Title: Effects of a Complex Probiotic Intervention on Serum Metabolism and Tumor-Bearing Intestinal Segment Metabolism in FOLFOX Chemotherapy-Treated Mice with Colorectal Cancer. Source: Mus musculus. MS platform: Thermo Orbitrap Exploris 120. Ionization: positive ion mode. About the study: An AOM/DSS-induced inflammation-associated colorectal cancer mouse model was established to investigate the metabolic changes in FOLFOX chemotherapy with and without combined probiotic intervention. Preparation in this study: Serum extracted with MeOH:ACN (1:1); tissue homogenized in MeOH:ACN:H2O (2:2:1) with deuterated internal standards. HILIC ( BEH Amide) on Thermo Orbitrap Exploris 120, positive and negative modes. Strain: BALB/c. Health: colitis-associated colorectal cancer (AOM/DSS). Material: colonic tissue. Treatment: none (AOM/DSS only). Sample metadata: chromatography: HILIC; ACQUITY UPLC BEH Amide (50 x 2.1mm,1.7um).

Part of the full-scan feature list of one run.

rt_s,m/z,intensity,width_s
38,83.068,5.4e5,4
38,84.947,3.9e5,5
38,783.068,3.8e5,5
38,782.058,3.5e5,5
38,82.844,3.2e5,3
38,784.076,3.2e5,5
38,85.171,2.8e5,3
38,154.086,2.7e5,9
38,85.843,2.5e5,5
38,85.059,2.2e5,4
38,83.838,1.9e5,3
38,204.105,1.6e5,5
38,716.557,1.8e6,5
38,700.525,1.7e6,5
38,370.367,1.0e6,3
38,733.590,9.4e5,5
38,608.383,9.3e5,4
38,84.062,8.5e5,5
38,762.503,7.4e5,5
38,189.644,3.6e5,4
38,82.953,3.6e5,4
38,79.842,3.5e5,4
38,629.314,3.1e5,3
38,698.512,2.7e5,3
38,190.148,2.6e5,4
39,81.507,1.3e6,5
39,704.557,1.2e6,6
39,414.336,1.1e6,3
39,770.508,1.0e6,7
39,738.505,8.3e5,5
39,168.113,7.4e5,4
39,690.542,6.2e5,5
39,82.729,4.9e5,5
39,82.281,3.3e5,5
39,391.339,2.8e5,2
39,696.496,2.1e5,3
39,200.996,2.1e5,28
39,81.731,1.1e6,5
39,81.171,5.1e5,5
39,81.842,2.4e5,4
39,82.392,1.4e5,3
40,692.558,1.5e6,6
40,340.320,1.2e6,3
40,728.520,9.8e5,6
40,652.411,7.2e5,4
40,184.206,4.3e5,4
40,674.509,3.6e5,4
40,80.062,2.8e5,4
40,318.279,2.7e5,3
40,340.259,2.2e5,3
40,309.109,2.2e5,5
40,195.123,1.2e5,15
40,80.173,1.2e5,3
41,372.243,1.6e6,3
41,78.505,9.5e5,5
41,199.001,5.1e5,39
41,314.305,4.8e5,3
41,705.561,4.6e5,5
41,702.505,4.3e5,5
41,208.154,4.0e5,4
41,78.616,3.8e5,5
41,104.992,3.6e5,26
41,691.546,3.4e5,4
41,758.062,2.1e5,5
41,511.302,2.1e5,10
41,295.111,1.7e5,5
41,79.838,1.4e5,3
41,688.491,1.2e5,5
41,353.232,1.9e6,5
41,692.521,9.9e5,5
41,714.506,5.8e5,5
41,690.506,4.5e5,6
41,696.438,4.3e5,4
41,750.598,2.6e5,5
41,496.420,2.4e5,70
41,676.527,2.4e5,5
41,746.513,2.1e5,6
41,339.289,1.9e5,10
41,79.614,1.6e5,5
41,754.476,1.6e5,4
41,175.050,1.3e5,21
41,331.197,1.3e5,3
41,139.123,1.2e5,31
41,165.102,1.1e5,65
42,180.086,1.9e6,6
42,826.596,6.2e5,7
42,800.581,4.1e5,7
42,381.263,4.1e5,5
42,788.538,3.3e5,4
42,298.310,2.7e5,4
42,799.568,2.2e5,5
42,678.542,1.6e5,4
42,478.273,1.3e5,4
42,676.491,1.3e5,4
43,678.506,1.0e6,6
43,99.055,8.1e5,9
43,381.188,6.9e5,5
43,168.065,5.9e5,11
43,113.071,5.8e5,4
43,842.590,2.9e5,7
43,300.191,2.9e5,6
43,86.096,2.2e5,32
43,167.081,2.1e5,27
43,214.253,2.0e5,3
43,854.624,1.9e5,3
43,81.045,1.8e5,12
43,302.170,1.8e5,3
43,430.316,1.8e5,5
43,175.045,1.6e5,3
43,838.560,1.6e5,7
43,500.303,1.5e5,6
43,407.240,1.4e5,3
43,819.607,1.2e5,5
43,155.118,1.2e5,26
43,162.055,1.1e5,14
43,75.055,1.1e5,28
43,628.195,1.0e5,10
43,111.055,1.8e6,27
43,70.029,7.2e5,17
43,802.595,3.6e5,7
43,150.055,3.6e5,11
43,306.118,3.0e5,10
43,391.284,2.5e5,5
43,744.498,2.4e5,9
43,99.092,2.3e5,27
43,270.315,2.2e5,3
43,275.277,2.0e5,22
43,436.341,1.9e5,4
43,110.071,1.8e5,25
43,415.211,1.6e5,12
43,363.253,1.5e5,11
43,546.356,1.4e5,8
43,396.274,1.3e5,7
43,162.076,1.2e5,7
43,801.543,1.1e5,10
43,288.253,1.0e5,13
44,207.097,7.4e5,4
44,398.290,4.1e5,9
44,173.071,3.6e5,28
44,217.118,3.1e5,3
44,379.248,2.5e5,5
44,482.405,2.4e5,38
44,814.563,2.2e5,9
44,242.113,2.0e5,3
44,194.067,1.9e5,3
44,191.081,1.9e5,24
44,100.112,1.7e5,26
44,496.303,1.2e5,13
44,740.462,1.1e5,3
44,219.174,1.1e5,14
44,428.336,1.0e5,7
45,358.227,5.6e5,4
45,212.118,4.4e5,5
45,169.076,4.3e5,26
45,189.066,4.1e5,21
45,177.066,2.9e5,18
45,430.404,2.4e5,3
45,177.087,1.8e5,4
45,414.285,1.7e5,12
45,438.284,1.5e5,7
45,140.082,1.2e5,3
45,174.066,1.1e5,18
45,244.190,1.9e6,3
45,274.274,1.1e6,22
45,337.237,7.4e5,4
45,372.274,3.9e5,8
45,198.185,3.9e5,3
45,88.050,3.3e5,26
45,87.055,3.2e5,28
45,266.172,3.1e5,3
45,180.174,3.1e5,3
45,513.318,2.4e5,7
45,289.248,2.3e5,3
45,175.086,1.9e5,11
45,840.573,1.6e5,7
45,517.330,1.6e5,7
45,393.204,1.6e5,8
45,432.238,1.5e5,8
45,171.091,1.4e5,9
45,650.476,1.4e5,4
45,246.133,1.2e5,8
45,112.058,1.0e5,24
46,400.305,1.3e6,5
46,251.077,1.1e6,4
46,108.055,4.4e5,26
46,460.269,4.3e5,10
46,242.284,4.2e5,5
46,377.230,2.6e5,9
46,149.071,2.5e5,26
46,346.331,2.2e5,4
46,319.226,1.9e5,9
46,167.093,1.7e5,3
46,289.033,1.7e5,5
46,206.066,1.4e5,20
46,341.305,1.2e5,19
46,122.071,1.1e5,11
46,301.216,1.0e5,8
47,299.089,5.0e5,14
47,232.129,5.0e5,4
47,320.295,2.9e5,5
47,214.118,2.8e5,4
47,287.077,1.5e5,13
47,401.262,1.5e5,6
47,120.065,1.4e5,26
47,660.512,1.4e5,5
47,274.093,1.4e5,16
47,348.217,1.3e5,5
47,542.288,1.2e5,13
47,166.050,1.0e6,6
47,291.080,3.2e5,3
47,215.102,2.0e5,4
47,286.310,1.8e5,8
47,545.271,1.4e5,5
47,311.098,1.4e5,3
47,218.092,1.3e5,21
47,495.307,1.2e5,5
47,316.284,1.0e5,3
48,200.237,6.8e5,4
48,282.119,2.8e5,3
48,199.939,2.3e5,9
48,497.279,2.3e5,5
48,442.317,1.4e5,9
48,452.221,1.2e5,6
49,498.319,3.3e5,24
49,444.332,2.2e5,10
49,267.108,1.8e5,4
49,774.561,1.7e5,6
49,184.133,1.4e5,32
49,344.212,1.3e5,3
49,215.913,1.3e5,8
49,503.275,1.2e5,21
49,97.039,1.2e5,29
49,481.292,1.1e5,12
49,248.124,1.1e5,4
49,340.107,1.1e5,18
49,485.287,1.4e6,7
49,313.155,1.2e6,8
49,440.301,5.7e5,5
49,313.274,2.4e5,8
49,412.269,2.0e5,7
49,183.965,1.8e5,10
49,464.285,1.7e5,22
49,417.225,1.7e5,7
49,433.199,1.7e5,8
49,359.221,1.5e5,6
49,341.211,1.4e5,7
49,300.326,1.1e5,7
50,467.277,8.5e5,7
50,507.269,5.5e5,8
50,523.243,4.0e5,8
50,367.172,2.6e5,6
50,530.346,2.4e5,7
50,423.274,1.2e5,7
51,199.080,1.0e6,4
51,145.072,9.2e5,4
51,215.054,4.4e5,4
51,116.045,2.2e5,4
51,177.098,1.7e5,3
51,243.170,1.4e5,4
51,214.253,1.1e5,5
52,235.119,5.4e5,4
52,140.118,5.2e5,30
52,73.040,2.7e5,5
52,449.266,2.4e5,8
52,102.066,1.7e5,4
52,103.050,1.6e5,4
52,260.160,1.3e5,4
52,331.198,1.2e5,5
52,180.087,1.5e6,5
52,318.148,9.5e5,7
52,175.082,6.8e5,4
52,197.064,3.4e5,4
52,126.102,2.7e5,26
52,168.954,1.5e5,13
52,114.091,1.5e5,29
52,340.130,1.4e5,7
52,213.038,1.2e5,3
52,562.350,1.2e5,20
53,181.028,1.2e6,28
53,169.059,3.7e5,5
53,356.104,2.7e5,7
53,112.050,1.7e5,27
53,371.229,1.3e5,17
53,273.090,1.1e5,5
53,212.164,1.0e5,7
54,218.113,1.2e6,3
54,120.055,8.5e5,17
54,200.103,6.8e5,4
54,125.038,4.7e5,3
54,184.003,4.3e5,20
54,124.024,3.6e5,23
54,240.095,3.6e5,5
54,256.069,2.8e5,4
54,262.140,2.6e5,4
54,216.072,1.8e5,4
54,95.060,1.3e5,7
54,200.902,1.1e5,18
54,201.087,4.6e5,4
54,184.928,1.9e5,13
54,339.137,1.3e5,8
54,142.976,1.0e5,16
54,290.135,1.0e5,3
55,463.282,5.6e5,24
55,139.915,3.6e5,16
55,288.155,3.6e5,7
55,326.111,1.3e5,5
55,432.420,1.1e5,4
55,384.195,1.1e5,8
55,299.135,1.1e5,4
56,186.221,1.4e6,24
56,107.967,4.2e5,17
56,123.941,3.6e5,17
56,208.918,1.1e5,14
56,494.361,1.1e5,6
56,168.025,3.6e5,18
56,72.081,2.5e5,28
56,326.088,1.7e5,10
56,141.102,1.5e5,31
56,361.208,1.5e5,8
56,341.073,1.3e5,4
56,224.892,1.1e5,13
57,492.345,2.2e5,7
57,594.413,1.7e5,11
57,188.201,1.6e5,4
57,158.972,1.2e5,20
58,285.098,1.8e5,24
58,89.107,1.0e5,18
58,678.471,9.9e4,13
58,74.060,4.7e5,24
58,119.081,3.1e5,5
58,439.143,2.0e5,9
58,100.039,1.8e5,15
58,321.059,9.8e4,6
59,150.112,9.8e5,6
59,283.103,1.7e5,6
60,183.061,4.8e5,27
60,151.061,4.5e5,6
60,272.160,4.3e5,10
60,167.048,3.0e5,28
60,186.076,2.5e5,5
60,577.220,1.7e5,8
60,138.055,1.3e5,4
60,561.247,1.1e5,8
60,232.129,1.3e6,3
60,516.233,6.8e5,6
60,254.111,4.3e5,4
60,270.085,3.4e5,4
60,113.046,2.6e5,24
60,388.269,2.3e5,18
60,532.207,1.9e5,7
60,453.343,1.8e5,9
60,170.092,1.7e5,12
60,470.421,1.3e5,6
60,215.102,1.2e5,3
60,601.211,1.1e5,6
60,617.185,1.1e5,6
61,140.002,1.1e6,28
61,785.591,9.6e5,9
61,158.165,4.6e5,22
61,500.259,4.6e5,6
61,199.999,4.1e5,26
61,393.225,3.8e5,10
61,409.199,3.2e5,12
61,350.211,3.0e5,6
61,188.175,2.1e5,26
61,831.653,1.2e5,6
61,327.135,1.0e5,6
62,122.081,5.1e5,26
62,466.329,3.3e5,7
62,142.035,2.8e5,28
62,823.548,2.2e5,8
62,300.253,1.5e5,7
63,262.139,7.7e5,4
63,305.153,3.6e5,6
63,244.129,2.5e5,5
63,245.113,1.6e5,4
63,284.122,1.1e5,3
63,206.045,1.0e5,3
63,83.060,1.9e6,14
63,407.240,8.5e5,5
63,184.064,7.6e5,4
63,139.050,3.5e5,4
63,375.130,3.2e5,5
63,468.406,2.4e5,6
63,830.650,2.1e5,6
63,222.019,1.5e5,4
63,300.095,1.4e5,3
63,375.214,1.2e5,8
64,423.214,6.6e5,6
64,335.221,6.2e5,10
64,416.301,5.6e5,10
64,267.072,5.3e5,20
64,162.066,5.2e5,24
64,317.211,4.6e5,8
64,398.290,2.4e5,6
64,355.248,1.3e5,3
64,391.188,1.1e5,7
65,438.358,6.5e5,4
65,489.214,5.6e5,4
65,376.306,3.7e5,3
